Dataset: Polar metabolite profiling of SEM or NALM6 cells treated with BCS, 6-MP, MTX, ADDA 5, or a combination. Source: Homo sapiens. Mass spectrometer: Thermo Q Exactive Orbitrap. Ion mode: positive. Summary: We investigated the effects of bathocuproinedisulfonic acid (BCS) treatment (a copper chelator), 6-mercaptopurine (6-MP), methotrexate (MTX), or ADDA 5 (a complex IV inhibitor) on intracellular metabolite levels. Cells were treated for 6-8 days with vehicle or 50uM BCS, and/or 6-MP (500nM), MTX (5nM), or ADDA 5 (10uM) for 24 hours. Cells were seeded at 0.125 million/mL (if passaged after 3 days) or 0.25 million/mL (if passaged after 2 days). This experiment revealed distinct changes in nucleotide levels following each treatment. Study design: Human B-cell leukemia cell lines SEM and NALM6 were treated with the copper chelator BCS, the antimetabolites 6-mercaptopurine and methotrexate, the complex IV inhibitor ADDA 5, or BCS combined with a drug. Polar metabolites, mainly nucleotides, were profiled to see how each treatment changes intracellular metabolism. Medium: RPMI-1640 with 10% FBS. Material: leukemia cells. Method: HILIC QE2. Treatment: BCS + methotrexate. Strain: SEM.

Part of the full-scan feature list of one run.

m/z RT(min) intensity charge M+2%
466.118 13.29 1.1e5 - -
380.082 13.32 7.6e5 1 -
401.011 13.32 4.4e5 1 -
317.050 13.32 3.2e5 - -
358.076 13.32 1.7e5 - -
299.039 13.32 1.1e5 - -
341.048 13.32 1.1e5 - -
377.119 13.39 1.8e5 - -
369.054 13.42 3.7e5 1 -
286.055 13.42 2.0e5 - -
513.120 13.44 1.1e5 - -
161.129 13.47 3.6e5 - -
520.105 13.49 8.8e5 1 5
366.066 13.52 9.8e5 1 -
74.096 13.52 9.7e5 - -
331.029 13.52 2.7e5 1 -
144.102 13.52 2.5e5 - -
371.022 13.54 5.8e5 1 -
188.176 13.54 4.1e5 1 -
525.084 13.57 1.3e5 - -
301.055 13.72 1.2e5 - -
621.151 13.77 2.5e5 1 -
234.982 13.80 1.1e5 - -
714.809 13.88 1.2e5 - -
477.099 13.93 1.5e5 - -
369.053 13.95 1.3e5 - -
347.072 13.98 6.3e5 1 -
246.181 13.98 5.4e5 1 -
474.085 13.98 2.6e5 - -
388.022 13.98 1.2e5 - -
665.128 14.00 1.3e6 1 7
367.134 14.00 1.2e6 1 3
360.032 14.00 9.6e5 1 7
276.071 14.00 6.6e5 1 -
194.045 14.00 5.5e5 1 -
212.055 14.00 4.7e5 1 -
286.055 14.00 4.5e5 1 -
258.061 14.00 3.4e5 1 -
441.135 14.00 2.3e5 1 -
464.007 14.00 1.4e5 - -
240.050 14.00 1.2e5 - -
539.100 14.00 1.1e5 - -
203.103 14.03 8.7e5 1 -
366.040 14.03 5.1e5 1 -
714.642 14.03 1.7e5 - -
190.050 14.03 1.4e5 - -
714.726 14.10 1.5e5 - -
147.077 14.13 3.0e5 - -
248.124 14.13 1.6e5 - -
714.559 14.13 1.2e5 - -
130.086 14.16 1.2e6 1 -
147.113 14.16 1.1e6 1 -
403.048 14.16 1.7e5 - -
154.124 14.16 1.6e5 - -
90.095 14.18 1.4e5 - -
177.109 14.21 1.4e5 - -
199.091 14.26 1.2e5 - -
507.055 14.36 1.3e5 - -
70.065 14.51 1.8e5 - -
371.022 14.54 1.5e5 - -
366.066 14.59 2.2e5 1 -
349.040 14.59 1.1e5 - -
175.109 14.64 1.8e5 - -
234.185 14.64 1.1e5 - -
100.087 14.66 1.7e5 - -
185.136 14.66 1.3e5 - -
197.101 14.69 9.3e5 1 -
175.111 14.69 4.8e5 - -
185.119 14.69 1.5e5 - -
157.109 14.69 1.4e5 - -
176.116 14.72 9.2e5 - -
219.083 14.72 4.4e5 1 -
116.071 14.72 2.8e5 - -
179.090 14.72 1.6e5 - -
229.091 14.72 1.3e5 - -
219.109 14.72 1.1e5 - -
158.093 14.74 1.4e6 1 -
130.098 14.74 9.2e5 - -
175.127 14.74 4.5e5 - -
167.104 14.74 2.8e5 - -
175.125 14.74 2.5e5 - -
175.106 14.74 1.1e5 - -
184.130 14.77 3.4e5 - -
70.065 14.77 3.2e5 - -
138.105 14.77 2.6e5 - -
75.076 14.77 1.1e5 - -
253.096 14.77 1.1e5 - -
800.118 14.79 1.1e5 1 -
184.124 14.82 8.5e5 - -
207.109 14.82 2.9e5 - -
102.055 14.87 5.6e5 - -
175.113 14.87 4.2e5 - -
521.064 14.94 7.4e5 1 -
543.047 14.97 2.2e5 1 -
149.023 15.05 1.3e6 - -
159.077 15.12 2.1e5 - -
202.119 15.25 1.6e5 - -
149.023 15.72 1.3e6 - -
74.096 15.74 1.1e6 1 -
230.027 15.74 1.1e5 - -
